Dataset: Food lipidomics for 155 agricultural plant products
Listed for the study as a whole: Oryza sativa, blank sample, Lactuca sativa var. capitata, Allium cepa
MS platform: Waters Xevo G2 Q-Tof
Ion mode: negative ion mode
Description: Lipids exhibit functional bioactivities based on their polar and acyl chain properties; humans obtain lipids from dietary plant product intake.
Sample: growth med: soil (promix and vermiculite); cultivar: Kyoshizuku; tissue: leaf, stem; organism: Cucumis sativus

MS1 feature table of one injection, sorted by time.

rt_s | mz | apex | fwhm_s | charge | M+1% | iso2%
424 | 734.460 | 2.1e2 | 3 | - | - | -
424 | 616.534 | 3.4e2 | 4 | - | - | -
424 | 1419.958 | 3.1e2 | 2 | - | - | -
424 | 939.555 | 1.9e2 | 1 | - | - | -
425 | 299.205 | 4.8e2 | 4 | - | - | -
425 | 868.602 | 3.3e2 | 2 | - | - | -
425 | 195.808 | 3.3e2 | 2 | - | - | -
425 | 1395.941 | 2.9e2 | 2 | 1 | 76 | -
425 | 322.716 | 5.0e2 | 1 | - | - | -
425 | 320.715 | 3.6e2 | 2 | - | - | -
425 | 1421.967 | 5.1e2 | 4 | - | - | -
425 | 754.453 | 2.3e2 | 2 | - | - | -
425 | 121.036 | 2.7e2 | 2 | - | - | -
425 | 1395.958 | 2.6e2 | 2 | 1 | 88 | -
425 | 951.521 | 2.4e2 | 2 | - | - | -
426 | 1447.971 | 6.6e2 | 4 | 1 | 64 | -
426 | 840.593 | 2.7e2 | 2 | - | - | -
426 | 1447.987 | 6.9e2 | 4 | 1 | 61 | -
426 | 106.042 | 2.3e2 | 4 | - | - | -
426 | 124.053 | 4.0e2 | 2 | - | - | -
426 | 791.419 | 1.9e2 | 2 | - | - | -
427 | 1443.962 | 5.0e2 | 2 | - | - | -
427 | 968.748 | 4.1e2 | 2 | - | - | -
427 | 142.883 | 2.6e2 | 3 | - | - | -
427 | 134.038 | 2.4e2 | 2 | - | - | -
427 | 150.065 | 2.1e2 | 4 | - | - | -
427 | 1419.939 | 2.3e2 | 3 | - | - | -
427 | 130.038 | 2.3e2 | 3 | - | - | -
428 | 195.813 | 5.7e2 | 3 | - | - | -
428 | 681.555 | 4.6e2 | 4 | - | - | -
428 | 1449.987 | 3.9e2 | 2 | - | - | -
428 | 697.486 | 5.9e2 | 3 | - | - | -
428 | 136.052 | 3.4e2 | 4 | - | - | -
428 | 219.842 | 2.3e2 | 4 | - | - | -
428 | 800.564 | 4.2e2 | 2 | - | - | -
428 | 144.881 | 2.7e2 | 3 | - | - | -
428 | 106.039 | 2.3e2 | 1 | - | - | -
428 | 120.056 | 2.1e2 | 5 | - | - | -
429 | 796.625 | 3.5e2 | 3 | - | - | -
429 | 494.516 | 3.2e2 | 3 | - | - | -
429 | 673.473 | 3.1e2 | 5 | - | - | -
429 | 134.033 | 2.8e2 | 3 | - | - | -
429 | 938.543 | 3.9e2 | 10 | - | - | -
429 | 1445.943 | 5.1e2 | 3 | - | - | -
429 | 1441.922 | 3.5e2 | 2 | - | - | -
429 | 231.934 | 4.6e2 | 2 | - | - | -
429 | 322.718 | 3.8e2 | 3 | - | - | -
429 | 1444.958 | 3.0e2 | 2 | - | - | -
430 | 756.457 | 4.2e2 | 3 | - | - | -
430 | 144.884 | 3.9e2 | 3 | - | - | -
430 | 142.886 | 2.7e2 | 3 | - | - | -
430 | 320.712 | 5.4e2 | 4 | - | - | -
430 | 195.809 | 4.3e2 | 4 | - | - | -
430 | 818.599 | 2.3e2 | 2 | - | - | -
430 | 939.545 | 3.0e2 | 5 | - | - | -
430 | 1395.940 | 2.1e2 | 2 | - | - | -
430 | 769.408 | 2.1e2 | 3 | - | - | -
431 | 670.456 | 5.8e2 | 2 | - | - | -
431 | 795.642 | 4.2e2 | 2 | - | - | -
431 | 696.480 | 4.1e2 | 3 | - | - | -
431 | 937.540 | 6.0e2 | 2 | - | - | -
431 | 159.977 | 3.8e2 | 1 | - | - | -
431 | 144.878 | 3.0e2 | 1 | - | - | -
431 | 952.525 | 2.8e2 | 1 | - | - | -
431 | 734.461 | 5.2e2 | 1 | - | - | -
431 | 697.471 | 4.6e2 | 4 | - | - | -
431 | 1446.958 | 3.1e2 | 3 | - | - | -
431 | 124.048 | 2.5e2 | 3 | - | - | -
431 | 1443.968 | 2.2e2 | 2 | - | - | -
431 | 1443.937 | 2.2e2 | 2 | - | - | -
432 | 908.719 | 3.3e2 | 4 | - | - | -
432 | 219.848 | 2.4e2 | 2 | - | - | -
432 | 322.715 | 2.2e2 | 4 | - | - | -
432 | 1422.951 | 2.8e2 | 3 | - | - | -
432 | 1445.976 | 5.1e2 | 2 | - | - | -
432 | 199.806 | 4.0e2 | 5 | - | - | -
432 | 130.042 | 2.2e2 | 2 | - | - | -
433 | 180.841 | 6.2e2 | 1 | - | - | -
433 | 692.439 | 4.5e2 | 2 | - | - | -
433 | 320.720 | 2.6e2 | 3 | - | - | -
433 | 1422.984 | 2.2e2 | 4 | - | - | -
433 | 136.050 | 3.6e2 | 3 | - | - | -
433 | 795.633 | 3.1e2 | 2 | - | - | -
433 | 121.040 | 2.8e2 | 2 | - | - | -
433 | 732.460 | 3.0e2 | 1 | - | - | -
433 | 763.610 | 2.5e2 | 2 | - | - | -
433 | 1441.937 | 2.3e2 | 3 | - | - | -
433 | 952.537 | 2.1e2 | 2 | - | - | -
434 | 199.810 | 3.4e2 | 2 | - | - | -
434 | 134.035 | 3.1e2 | 1 | - | - | -
434 | 1421.931 | 2.3e2 | 3 | - | - | -
434 | 134.895 | 2.1e2 | 4 | - | - | -
434 | 945.536 | 2.1e2 | 4 | 2 | 63 | -
434 | 142.886 | 3.2e2 | 2 | - | - | -
434 | 106.041 | 2.2e2 | 3 | - | - | -
435 | 937.544 | 4.0e2 | 2 | - | - | -
435 | 757.453 | 2.2e2 | 2 | - | - | -
435 | 221.840 | 2.1e2 | 2 | - | - | -
435 | 953.518 | 5.4e2 | 1 | - | - | -
435 | 322.718 | 3.6e2 | 2 | - | - | -
435 | 159.974 | 3.2e2 | 2 | - | - | -
435 | 255.825 | 2.5e2 | 2 | - | - | -
436 | 672.473 | 4.7e2 | 5 | - | - | -
436 | 802.566 | 2.4e2 | 1 | - | - | -
436 | 127.050 | 2.2e2 | 2 | - | - | -
436 | 1419.944 | 2.0e2 | 2 | - | - | -
436 | 144.882 | 4.6e2 | 3 | - | - | -
436 | 1445.939 | 3.0e2 | 3 | - | - | -
436 | 939.539 | 2.8e2 | 2 | - | - | -
436 | 299.203 | 6.7e2 | 4 | - | - | -
436 | 109.038 | 6.3e2 | 2 | - | - | -
436 | 130.042 | 2.8e2 | 2 | - | - | -
436 | 754.428 | 2.4e2 | 1 | - | - | -
436 | 221.844 | 2.2e2 | 1 | - | - | -
437 | 322.714 | 3.3e2 | 2 | - | - | -
437 | 789.411 | 2.4e2 | 4 | - | - | -
437 | 1448.973 | 2.3e2 | 6 | - | - | -
437 | 197.805 | 7.3e2 | 5 | - | - | -
437 | 139.008 | 3.6e2 | 1 | - | - | -
437 | 107.022 | 2.0e2 | 2 | - | - | -
437 | 123.056 | 2.4e2 | 4 | - | - | -
437 | 116.928 | 2.1e2 | 5 | - | - | -
438 | 697.482 | 5.3e2 | 6 | - | - | -
438 | 138.016 | 3.7e2 | 2 | - | - | -
438 | 937.525 | 3.0e2 | 2 | - | - | -
438 | 954.534 | 2.8e2 | 1 | - | - | -
438 | 150.068 | 2.0e2 | 6 | - | - | -
438 | 951.525 | 2.9e2 | 2 | - | - | -
438 | 101.934 | 2.5e2 | 3 | - | - | -
438 | 939.557 | 2.2e2 | 3 | - | - | -
438 | 756.441 | 2.8e2 | 2 | - | - | -
439 | 180.838 | 7.8e2 | 8 | - | - | -
439 | 322.722 | 2.8e2 | 3 | - | - | -
439 | 670.459 | 6.2e2 | 10 | - | - | -
439 | 937.543 | 3.7e2 | 5 | - | - | -
439 | 732.437 | 2.3e2 | 2 | - | - | -
440 | 136.051 | 3.7e2 | 2 | - | - | -
440 | 134.034 | 3.4e2 | 1 | - | - | -
440 | 841.586 | 3.2e2 | 1 | - | - | -
440 | 754.418 | 2.6e2 | 2 | - | - | -
440 | 107.026 | 2.3e2 | 4 | - | - | -
440 | 769.419 | 2.5e2 | 2 | - | - | -
440 | 868.613 | 2.1e2 | 3 | - | - | -
441 | 734.457 | 3.2e2 | 2 | - | - | -
441 | 692.440 | 3.1e2 | 4 | - | - | -
441 | 101.936 | 2.0e2 | 3 | - | - | -
441 | 1451.000 | 4.6e2 | 1 | - | - | -
441 | 130.039 | 2.3e2 | 2 | - | - | -
441 | 324.715 | 1.9e2 | 3 | - | - | -
441 | 142.882 | 3.2e2 | 3 | - | - | -
441 | 121.040 | 2.7e2 | 2 | - | - | -
442 | 672.470 | 4.3e2 | 4 | - | - | -
442 | 199.804 | 3.6e2 | 3 | - | - | -
442 | 1423.962 | 2.1e2 | 4 | - | - | -
442 | 219.846 | 2.0e2 | 2 | - | - | -
442 | 754.426 | 2.3e2 | 3 | - | - | -
442 | 130.043 | 2.0e2 | 3 | - | - | -
443 | 322.711 | 3.5e2 | 3 | - | - | -
443 | 106.040 | 3.9e2 | 2 | - | - | -
443 | 800.547 | 2.8e2 | 3 | - | - | -
443 | 146.036 | 2.4e2 | 1 | - | - | -
443 | 299.202 | 5.0e2 | 4 | - | - | -
443 | 221.844 | 2.0e2 | 4 | - | - | -
444 | 937.530 | 5.8e2 | 2 | 1 | 85 | -
444 | 1448.947 | 2.4e2 | 1 | - | - | -
444 | 1424.979 | 2.4e2 | 4 | - | - | -
444 | 199.808 | 2.3e2 | 3 | - | - | -
444 | 101.932 | 2.1e2 | 2 | - | - | -
444 | 696.477 | 4.1e2 | 2 | - | - | -
444 | 692.440 | 3.4e2 | 3 | - | - | -
444 | 673.466 | 2.9e2 | 2 | - | - | -
444 | 1449.977 | 2.6e2 | 4 | - | - | -
444 | 694.460 | 7.4e2 | 3 | - | - | -
444 | 219.850 | 3.7e2 | 5 | - | - | -
444 | 937.545 | 4.0e2 | 2 | - | - | -
444 | 124.049 | 3.7e2 | 2 | - | - | -
445 | 136.051 | 2.1e2 | 1 | - | - | -
445 | 696.466 | 3.5e2 | 3 | - | - | -
446 | 732.445 | 2.7e2 | 1 | - | - | -
446 | 1449.994 | 2.5e2 | 2 | - | - | -
446 | 942.763 | 3.0e2 | 2 | - | - | -
446 | 951.506 | 2.1e2 | 2 | - | - | -
446 | 941.747 | 3.1e2 | 4 | - | - | -
446 | 299.207 | 6.3e2 | 2 | - | - | -
446 | 697.499 | 4.0e2 | 2 | - | - | -
446 | 1444.968 | 2.3e2 | 1 | - | - | -
447 | 1424.985 | 2.5e2 | 3 | - | - | -
447 | 757.443 | 2.0e2 | 2 | - | - | -
447 | 672.446 | 5.3e2 | 1 | - | - | -
447 | 840.590 | 2.9e2 | 3 | 1 | 59 | -
448 | 299.202 | 6.2e2 | 3 | - | - | -
448 | 199.800 | 5.0e2 | 1 | - | - | -
448 | 124.050 | 4.2e2 | 2 | - | - | -
448 | 159.973 | 2.7e2 | 2 | - | - | -
448 | 320.717 | 3.3e2 | 2 | - | - | -
449 | 692.446 | 4.8e2 | 5 | - | - | -
449 | 123.056 | 3.1e2 | 2 | - | - | -
449 | 127.053 | 2.4e2 | 2 | - | - | -
449 | 1399.990 | 2.4e2 | 2 | - | - | -
449 | 937.532 | 3.9e2 | 4 | - | - | -
449 | 144.885 | 3.5e2 | 3 | - | - | -
450 | 199.806 | 5.1e2 | 3 | - | - | -
450 | 106.042 | 2.0e2 | 3 | - | - | -
450 | 939.526 | 2.5e2 | 3 | - | - | -
450 | 1447.966 | 2.4e2 | 4 | - | - | -
450 | 142.883 | 3.3e2 | 7 | - | - | -
450 | 869.611 | 2.2e2 | 2 | - | - | -
451 | 732.460 | 2.3e2 | 3 | - | - | -
451 | 1423.953 | 2.0e2 | 3 | - | - | -
451 | 134.035 | 1.9e2 | 7 | - | - | -
451 | 910.727 | 3.5e2 | 3 | - | - | -
451 | 692.434 | 3.2e2 | 2 | - | - | -
452 | 697.479 | 6.6e2 | 3 | - | - | -
452 | 299.204 | 6.5e2 | 2 | 1 | 31 | -
452 | 938.548 | 4.7e2 | 2 | - | - | -
452 | 756.458 | 4.2e2 | 2 | - | - | -
452 | 673.480 | 3.4e2 | 2 | - | - | -
452 | 142.880 | 2.3e2 | 2 | - | - | -
452 | 322.719 | 3.7e2 | 1 | - | - | -
452 | 945.769 | 3.2e2 | 2 | - | - | -
452 | 733.462 | 2.6e2 | 1 | - | - | -
452 | 148.055 | 2.0e2 | 2 | - | - | -
452 | 187.943 | 2.2e2 | 3 | - | - | -
453 | 320.717 | 2.7e2 | 4 | - | - | -
453 | 943.769 | 4.6e2 | 4 | 1 | 62 | -
453 | 757.448 | 3.0e2 | 2 | - | - | -
453 | 324.715 | 2.6e2 | 3 | - | - | -
454 | 758.456 | 2.8e2 | 2 | - | - | -
454 | 800.556 | 2.3e2 | 2 | - | - | -
454 | 144.882 | 3.8e2 | 4 | - | - | -
454 | 146.967 | 2.5e2 | 4 | - | - | -
455 | 322.723 | 3.8e2 | 1 | - | - | -
455 | 123.057 | 2.6e2 | 3 | - | - | -
455 | 1421.982 | 3.8e2 | 2 | - | - | -
455 | 673.479 | 2.7e2 | 2 | - | - | -
456 | 937.541 | 4.8e2 | 6 | - | - | -
456 | 139.009 | 2.8e2 | 2 | - | - | -
456 | 187.941 | 2.6e2 | 1 | - | - | -
456 | 953.513 | 2.5e2 | 4 | - | - | -
456 | 257.822 | 2.4e2 | 2 | - | - | -
456 | 698.471 | 2.5e2 | 3 | - | - | -
456 | 535.430 | 2.2e2 | 2 | - | - | -
456 | 840.580 | 2.2e2 | 5 | - | - | -
456 | 162.895 | 2.2e2 | 2 | - | - | -
457 | 791.397 | 2.4e2 | 4 | - | - | -
457 | 712.486 | 2.1e2 | 3 | - | - | -
457 | 696.471 | 5.6e2 | 3 | - | - | -
457 | 199.806 | 4.5e2 | 9 | - | - | -
457 | 732.452 | 3.4e2 | 6 | - | - | -
457 | 937.541 | 6.5e2 | 6 | - | - | -
457 | 951.524 | 4.1e2 | 3 | - | - | -
457 | 536.446 | 3.5e2 | 4 | - | - | -
457 | 1401.984 | 3.2e2 | 2 | - | - | -
457 | 159.974 | 2.4e2 | 7 | - | - | -
457 | 1445.949 | 3.1e2 | 2 | - | - | -
457 | 1427.012 | 2.2e2 | 2 | - | - | -
458 | 692.442 | 5.8e2 | 8 | - | - | -
458 | 939.535 | 3.6e2 | 3 | - | - | -
458 | 990.818 | 2.2e2 | 5 | - | - | -
458 | 138.021 | 2.0e2 | 2 | - | - | -
458 | 754.431 | 3.3e2 | 4 | - | - | -
458 | 322.718 | 2.9e2 | 2 | - | - | -
458 | 142.885 | 2.8e2 | 2 | - | - | -
458 | 800.558 | 2.5e2 | 3 | - | - | -
458 | 952.509 | 2.4e2 | 1 | - | - | -
458 | 144.882 | 4.5e2 | 2 | - | - | -
458 | 698.488 | 3.0e2 | 2 | - | - | -
459 | 868.614 | 4.2e2 | 2 | - | - | -
459 | 956.765 | 2.0e2 | 2 | - | - | -
459 | 1447.979 | 2.6e2 | 3 | - | - | -
459 | 257.816 | 2.3e2 | 1 | - | - | -
459 | 137.007 | 2.1e2 | 3 | - | - | -
459 | 756.457 | 3.1e2 | 5 | - | - | -
460 | 734.466 | 3.4e2 | 2 | - | - | -
460 | 159.976 | 2.4e2 | 2 | - | - | -
460 | 537.440 | 2.2e2 | 1 | - | - | -
460 | 951.514 | 3.5e2 | 7 | - | - | -
460 | 1373.961 | 2.1e2 | 3 | - | - | -
460 | 1289.003 | 2.0e2 | 2 | - | - | -
460 | 952.515 | 6.0e2 | 2 | 1 | 27 | -
460 | 698.479 | 2.4e2 | 2 | - | - | -
460 | 955.758 | 2.3e2 | 2 | - | - | -
461 | 1451.983 | 2.0e2 | 2 | - | - | -
461 | 299.202 | 7.6e2 | 7 | - | - | -
462 | 106.041 | 3.1e2 | 5 | - | - | -
462 | 255.825 | 2.6e2 | 3 | - | - | -
462 | 195.810 | 6.9e2 | 9 | - | - | -
462 | 696.484 | 3.1e2 | 3 | - | - | -
462 | 322.716 | 3.1e2 | 7 | - | - | -
462 | 182.839 | 2.4e2 | 3 | - | - | -
463 | 134.037 | 2.4e2 | 3 | - | - | -
463 | 257.821 | 2.0e2 | 2 | - | - | -
463 | 101.934 | 1.9e2 | 7 | - | - | -
463 | 670.462 | 5.5e2 | 4 | - | - | -
463 | 322.710 | 3.1e2 | 3 | - | - | -
463 | 146.965 | 2.8e2 | 2 | - | - | -
463 | 969.785 | 2.5e2 | 4 | - | - | -
464 | 754.431 | 3.0e2 | 3 | - | - | -
464 | 144.882 | 3.6e2 | 7 | - | - | -
464 | 734.466 | 3.1e2 | 4 | - | - | -
464 | 696.466 | 2.5e2 | 2 | - | - | -
464 | 157.933 | 2.0e2 | 2 | - | - | -
464 | 142.883 | 4.4e2 | 4 | - | - | -
465 | 698.497 | 2.2e2 | 2 | - | - | -
465 | 197.811 | 6.4e2 | 5 | - | - | -
465 | 137.031 | 3.2e2 | 2 | - | - | -
466 | 692.435 | 3.9e2 | 3 | - | - | -
466 | 673.493 | 3.6e2 | 1 | - | - | -
466 | 123.054 | 2.8e2 | 1 | - | - | -
466 | 697.482 | 2.3e2 | 1 | - | - | -
467 | 299.204 | 5.4e2 | 3 | - | - | -
467 | 732.458 | 1.9e2 | 2 | - | - | -
467 | 694.460 | 5.2e2 | 7 | - | - | -
467 | 137.012 | 2.3e2 | 2 | - | - | -
467 | 123.059 | 1.9e2 | 1 | - | - | -
467 | 938.538 | 3.2e2 | 2 | - | - | -
467 | 142.879 | 2.3e2 | 2 | - | - | -
468 | 300.211 | 2.2e2 | 3 | - | - | -
468 | 187.945 | 2.4e2 | 6 | - | - | -
468 | 148.051 | 2.3e2 | 5 | - | - | -
468 | 320.721 | 2.5e2 | 1 | - | - | -
468 | 953.511 | 2.0e2 | 3 | - | - | -
468 | 758.481 | 2.3e2 | 1 | - | - | -
469 | 107.026 | 2.0e2 | 2 | - | - | -
469 | 130.037 | 2.8e2 | 2 | - | - | -
469 | 692.447 | 2.7e2 | 3 | - | - | -
469 | 939.544 | 2.5e2 | 2 | - | - | -
470 | 101.933 | 2.1e2 | 4 | - | - | -
470 | 732.440 | 3.1e2 | 4 | - | - | -
470 | 697.489 | 3.1e2 | 5 | - | - | -
470 | 144.884 | 2.2e2 | 2 | - | - | -
470 | 938.546 | 5.6e2 | 5 | - | - | -
470 | 219.849 | 4.1e2 | 4 | - | - | -
470 | 255.825 | 3.3e2 | 2 | - | - | -
470 | 121.041 | 2.9e2 | 7 | - | - | -
471 | 162.842 | 2.2e2 | 4 | - | - | -
471 | 121.044 | 1.9e2 | 5 | - | - | -
471 | 670.457 | 6.5e2 | 9 | - | - | -
471 | 756.451 | 3.4e2 | 4 | - | - | -
472 | 691.435 | 7.8e2 | 4 | - | - | -
472 | 195.813 | 7.7e2 | 5 | - | - | -
472 | 747.610 | 3.5e2 | 5 | - | - | -
472 | 221.844 | 3.1e2 | 3 | - | - | -
473 | 199.805 | 5.0e2 | 4 | - | - | -
473 | 695.465 | 7.9e2 | 13 | - | - | -
473 | 952.525 | 2.6e2 | 7 | - | - | -
473 | 257.817 | 2.2e2 | 3 | - | - | -
474 | 146.969 | 2.1e2 | 6 | - | - | -
475 | 672.467 | 3.4e2 | 5 | - | - | -
475 | 733.448 | 2.9e2 | 4 | - | - | -
475 | 110.043 | 2.3e2 | 3 | - | - | -
475 | 970.796 | 2.0e2 | 5 | - | - | -
475 | 144.882 | 4.5e2 | 3 | - | - | -
475 | 219.843 | 3.0e2 | 10 | - | - | -
475 | 951.522 | 2.8e2 | 8 | - | - | -
476 | 158.894 | 3.2e2 | 4 | - | - | -
477 | 691.428 | 7.9e2 | 2 | - | - | -
477 | 199.808 | 3.6e2 | 2 | - | - | -
477 | 134.035 | 2.4e2 | 3 | - | - | -
477 | 122.039 | 2.3e2 | 2 | - | - | -
477 | 696.465 | 4.1e2 | 3 | - | - | -
478 | 694.463 | 4.8e2 | 5 | - | - | -
478 | 299.202 | 6.3e2 | 3 | - | - | -
478 | 320.717 | 3.3e2 | 4 | - | - | -
478 | 221.843 | 3.2e2 | 3 | - | - | -
478 | 123.057 | 2.8e2 | 3 | - | - | -
478 | 106.043 | 2.0e2 | 1 | - | - | -
479 | 697.481 | 4.5e2 | 4 | - | - | -
479 | 670.451 | 4.3e2 | 4 | - | - | -
479 | 835.574 | 3.5e2 | 3 | - | - | -
479 | 322.712 | 2.5e2 | 2 | - | - | -
479 | 819.541 | 4.2e2 | 1 | - | - | -
479 | 322.723 | 2.0e2 | 8 | - | - | -
480 | 146.965 | 3.2e2 | 3 | - | - | -
480 | 672.474 | 5.7e2 | 2 | - | - | -
480 | 834.570 | 5.4e2 | 5 | - | - | -
480 | 754.432 | 4.5e2 | 3 | - | - | -
480 | 142.883 | 4.2e2 | 3 | - | - | -
480 | 300.209 | 2.2e2 | 2 | - | - | -
480 | 750.615 | 2.2e2 | 1 | - | - | -
481 | 201.956 | 2.1e2 | 1 | - | - | -
481 | 696.479 | 3.3e2 | 2 | - | - | -
481 | 221.839 | 2.1e2 | 2 | - | - | -
482 | 219.848 | 3.0e2 | 2 | - | - | -
482 | 134.037 | 2.5e2 | 2 | - | - | -
482 | 952.541 | 1.9e2 | 2 | - | - | -
482 | 199.803 | 4.7e2 | 1 | - | - | -
482 | 151.051 | 2.4e2 | 2 | - | - | -
482 | 123.060 | 2.0e2 | 3 | - | - | -
482 | 109.038 | 6.7e2 | 2 | - | - | -
482 | 756.434 | 3.4e2 | 2 | - | - | -
482 | 221.846 | 2.2e2 | 3 | - | - | -
483 | 120.057 | 3.1e2 | 2 | - | - | -
483 | 672.470 | 3.3e2 | 3 | - | - | -
483 | 133.046 | 2.8e2 | 2 | - | - | -
484 | 732.448 | 3.3e2 | 2 | 1 | 34 | -
484 | 121.039 | 3.2e2 | 2 | - | - | -
484 | 187.942 | 2.1e2 | 4 | - | - | -
484 | 101.932 | 2.6e2 | 2 | - | - | -
485 | 672.483 | 3.9e2 | 2 | - | - | -
